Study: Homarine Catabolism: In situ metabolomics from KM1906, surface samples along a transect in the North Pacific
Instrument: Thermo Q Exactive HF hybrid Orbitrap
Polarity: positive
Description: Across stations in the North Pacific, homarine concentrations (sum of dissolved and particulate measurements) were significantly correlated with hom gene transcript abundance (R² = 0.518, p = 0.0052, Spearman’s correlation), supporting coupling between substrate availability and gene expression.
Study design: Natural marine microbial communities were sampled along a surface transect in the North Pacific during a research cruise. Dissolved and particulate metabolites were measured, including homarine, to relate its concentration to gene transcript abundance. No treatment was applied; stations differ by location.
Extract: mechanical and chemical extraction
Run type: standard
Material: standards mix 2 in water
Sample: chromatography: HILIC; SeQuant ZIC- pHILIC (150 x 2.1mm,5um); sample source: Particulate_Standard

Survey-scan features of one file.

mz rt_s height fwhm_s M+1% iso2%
231.087 122 9.7e5 6 11 -
318.155 123 2.4e5 8 17 -
74.061 124 3.5e5 6 - -
347.103 126 4.6e5 10 21 -
144.982 126 3.3e5 109 - -
264.144 127 1.9e6 6 12 2
134.081 127 5.5e5 6 7 -
195.123 127 2.5e5 7 - -
117.055 128 4.0e5 6 - -
129.055 129 3.3e5 6 - -
101.024 129 3.0e5 6 - -
132.102 130 2.7e5 11 - -
211.058 131 1.4e6 8 8 -
181.026 132 3.5e5 5 - -
312.113 132 3.0e5 7 14 -
221.185 133 1.6e6 5 11 -
239.139 133 7.9e5 14 12 -
202.180 133 6.7e5 8 12 -
217.160 133 4.9e5 5 - -
175.179 133 2.6e5 5 - -
329.092 133 2.2e5 7 22 -
87.045 134 5.2e6 8 5 -
191.092 134 4.2e6 4 9 -
213.073 134 3.4e6 6 9 -
206.103 134 3.1e6 6 8 -
208.118 134 1.5e6 4 7 -
234.134 134 1.5e6 7 12 -
189.076 134 1.4e6 8 8 -
236.149 134 1.2e6 5 12 -
234.097 134 1.1e6 5 - -
262.129 134 8.5e5 5 - -
103.039 134 6.5e5 6 - -
173.081 134 6.5e5 4 - -
115.076 134 5.6e5 4 - -
288.108 134 5.5e5 5 12 -
171.065 134 4.4e5 8 9 -
336.129 134 3.5e5 5 - -
316.139 134 3.4e5 5 18 -
128.071 134 3.3e5 6 - -
69.034 134 3.3e5 4 - -
217.071 134 2.5e5 5 - -
318.119 134 2.4e5 4 - -
220.082 134 2.2e6 4 9 -
305.129 134 1.2e6 5 18 -
85.029 134 1.1e6 5 - -
248.113 134 1.0e6 4 - -
130.065 134 1.0e6 5 9 -
188.071 134 6.4e5 5 - -
350.187 134 5.3e5 5 21 -
271.985 134 4.9e5 4 - -
151.097 134 2.8e5 4 - -
124.087 135 2.2e6 6 7 -
247.167 135 2.0e6 5 12 -
228.121 135 1.7e6 5 9 -
105.055 135 1.3e6 6 5 -
190.050 135 7.1e5 4 - -
269.988 135 4.7e5 4 - -
100.076 135 4.5e5 50 - -
102.055 135 2.1e5 8 - -
162.059 135 2.0e5 4 - -
206.139 136 8.0e7 9 10 1
188.128 136 1.5e6 8 12 -
170.118 136 8.1e5 7 12 -
164.067 137 9.4e5 31 4 16
164.093 137 6.2e5 13 - -
310.113 137 4.1e5 8 - -
355.170 137 2.5e5 9 - -
123.041 138 1.5e6 33 - -
125.071 138 5.3e5 13 7 -
62.061 138 3.6e5 71 - -
151.062 139 2.2e5 15 - -
136.062 141 4.2e6 27 6 -
144.982 141 7.8e5 21 - -
402.071 141 2.2e5 22 24 -
125.038 141 2.2e5 24 - -
298.097 142 6.8e7 27 11 4
593.136 142 1.1e6 34 18 -
548.078 142 9.3e5 36 18 -
118.087 142 9.0e5 152 - -
353.936 142 3.6e5 27 - -
380.192 142 2.4e5 14 20 -
225.207 142 2.0e5 29 - -
509.185 142 1.9e5 24 - -
146.980 142 3.7e5 22 - -
86.061 142 2.2e5 316 - -
75.056 144 2.1e5 111 - -
94.046 148 5.6e5 14 - -
114.092 149 5.0e5 32 - -
130.159 156 2.1e5 436 - -
373.036 157 2.8e5 15 - -
122.027 158 2.6e5 18 - -
123.056 159 1.9e7 18 7 -
121.065 162 3.7e5 6 - -
94.046 165 4.7e5 26 - -
116.107 167 2.4e5 340 - -
374.020 188 2.6e5 47 - -
125.043 189 1.9e6 51 - -
354.051 189 2.4e5 33 - -
474.157 191 2.0e5 32 - -
124.040 192 3.0e7 51 - -
113.108 192 7.1e5 27 8 -
458.112 195 5.6e5 26 - -
165.114 195 2.5e5 68 - -
150.078 198 1.2e8 25 6 -
166.123 198 5.7e7 34 11 1
121.065 198 9.9e6 34 10 2
151.075 198 2.3e6 25 8 -
400.058 198 1.0e6 24 - -
103.055 198 8.8e5 29 13 -
91.055 198 7.8e5 36 - -
118.087 198 7.5e5 48 8 -
207.124 198 6.8e5 509 14 -
167.120 198 2.8e5 29 - -
93.070 200 3.0e5 36 - -
123.041 201 9.1e5 41 - -
445.116 201 5.4e5 22 15 -
549.129 202 4.4e5 19 24 -
391.284 202 2.1e5 583 - -
152.084 203 3.0e5 22 - -
111.092 207 3.4e5 140 - -
184.170 208 2.7e5 432 - -
92.037 208 1.2e6 203 - -
548.151 211 2.2e5 30 - -
119.036 214 2.0e5 35 - -
253.106 215 7.4e5 33 - -
113.108 215 6.9e5 129 - -
136.062 216 1.5e7 33 5 -
92.037 216 1.1e6 9 - -
502.090 216 1.0e6 30 - -
252.109 218 5.1e7 34 11 1
547.148 218 1.3e6 29 - -
150.113 218 9.5e5 28 10 -
137.059 218 2.9e5 33 - -
114.092 219 4.8e5 162 - -
154.053 222 5.2e5 9 - -
341.104 229 5.3e5 201 - -
243.080 229 2.6e5 43 - -
88.076 233 3.7e5 43 - -
176.092 239 2.2e5 15 10 -
126.022 243 2.7e5 34 - -
100.076 247 2.3e5 10 9 -
100.076 251 2.3e5 4 - -
94.046 254 4.0e5 31 - -
168.033 255 2.4e5 32 - -
100.076 255 2.2e5 4 - -
137.046 256 1.2e6 28 - -
94.046 266 3.9e5 9 - -
518.085 268 7.2e5 38 - -
83.061 271 1.0e6 144 - -
94.046 271 4.5e5 8 - -
563.143 274 8.6e5 39 - -
268.104 276 4.9e7 36 11 1
269.101 276 5.2e5 37 - -
136.062 280 5.6e6 37 - -
137.065 286 3.2e5 37 - -
111.092 291 2.4e5 6 - -
130.086 291 2.2e5 14 - -
83.061 294 8.2e5 12 - -
130.086 295 2.1e5 4 - -
111.092 308 2.6e5 63 - -
272.970 312 2.7e5 102 - -
62.061 313 3.9e5 82 - -
314.092 316 3.3e6 36 11 4
136.994 319 6.4e5 32 - -
94.046 320 4.4e5 50 12 -
102.055 321 2.5e6 72 - -
88.076 322 3.5e5 194 - -
84.045 323 2.1e6 71 5 -
83.061 325 1.1e6 57 - -
130.086 325 3.7e5 52 9 -
125.071 326 1.4e6 84 - -
207.062 326 4.4e5 68 - -
143.082 330 1.7e6 40 8 -
108.045 330 2.0e5 90 - -
85.029 330 2.0e5 67 - -
94.046 336 4.1e5 13 - -
138.055 341 3.3e6 32 8 -
108.056 342 2.2e5 32 - -
126.066 343 6.7e7 33 6 -
92.037 343 1.3e6 217 - -
127.064 343 7.4e5 31 - -
251.125 344 8.5e6 29 11 1
109.040 345 3.7e5 34 - -
94.046 346 4.9e5 20 - -
148.048 346 2.0e5 34 - -
376.047 347 2.8e5 39 - -
113.108 355 5.8e5 53 - -
111.092 358 2.4e5 96 - -
218.139 362 1.1e6 40 11 -
62.061 366 3.6e5 22 - -
112.062 370 2.7e5 13 - -
324.077 371 2.9e5 59 - -
96.045 375 2.9e5 26 - -
330.060 381 5.0e6 42 11 -
138.049 381 2.1e6 34 - -
247.167 381 5.3e5 306 - -
83.061 386 1.0e6 322 - -
137.046 387 3.9e7 34 - -
138.043 387 5.7e5 33 - -
182.104 389 2.0e6 36 - -
